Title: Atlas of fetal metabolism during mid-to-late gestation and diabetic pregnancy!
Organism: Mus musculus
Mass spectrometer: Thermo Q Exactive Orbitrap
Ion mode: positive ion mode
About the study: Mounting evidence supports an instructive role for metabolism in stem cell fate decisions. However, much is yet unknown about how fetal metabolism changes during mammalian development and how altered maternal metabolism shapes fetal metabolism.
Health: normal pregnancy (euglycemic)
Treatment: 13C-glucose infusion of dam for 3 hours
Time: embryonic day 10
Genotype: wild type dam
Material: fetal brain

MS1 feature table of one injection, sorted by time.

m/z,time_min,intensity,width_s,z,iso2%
277.0488,9.25,1.7e4,13,-,-
184.0385,9.25,1.6e4,22,-,-
316.1316,9.25,1.5e4,13,-,-
273.9529,9.25,1.4e4,25,-,-
184.1801,9.25,1.3e4,25,-,-
180.1012,9.25,1.2e4,73,-,-
118.0683,9.25,1.2e4,41,-,-
338.3401,9.25,9.8e3,22,-,-
706.2228,9.31,5.3e4,50,-,-
291.0460,9.31,4.6e4,19,-,-
278.9084,9.31,4.3e4,22,-,-
303.0458,9.31,4.0e4,28,-,-
176.9607,9.31,3.6e4,44,-,-
408.1048,9.31,3.1e4,16,-,-
330.0712,9.31,2.7e4,28,-,-
122.0808,9.31,2.5e4,205,-,-
209.9919,9.31,2.4e4,16,-,-
436.8635,9.31,2.3e4,25,-,-
184.0348,9.31,1.6e4,19,-,-
235.0792,9.31,1.2e4,25,-,-
231.0100,9.36,1.3e5,16,-,-
142.9475,9.36,5.5e4,28,-,-
308.0741,9.36,3.0e4,25,-,-
198.9425,9.36,2.1e4,13,-,-
357.9320,9.36,1.9e4,38,-,-
416.1098,9.36,1.8e4,25,-,-
156.0707,9.36,1.7e4,19,-,-
346.1224,9.36,1.6e4,13,-,-
482.9938,9.36,1.3e4,16,-,-
586.0923,9.41,1.6e5,16,-,-
587.0957,9.41,1.2e5,19,1,-
590.1059,9.41,1.1e5,16,1,19
589.0417,9.41,8.7e4,13,-,-
186.0153,9.41,7.4e4,19,-,-
589.1026,9.41,6.1e4,16,-,-
665.0356,9.41,5.3e4,16,-,-
428.0768,9.41,5.3e4,16,-,-
333.0575,9.41,3.7e4,25,-,-
246.9839,9.41,3.0e4,13,-,-
502.9838,9.41,2.8e4,13,-,-
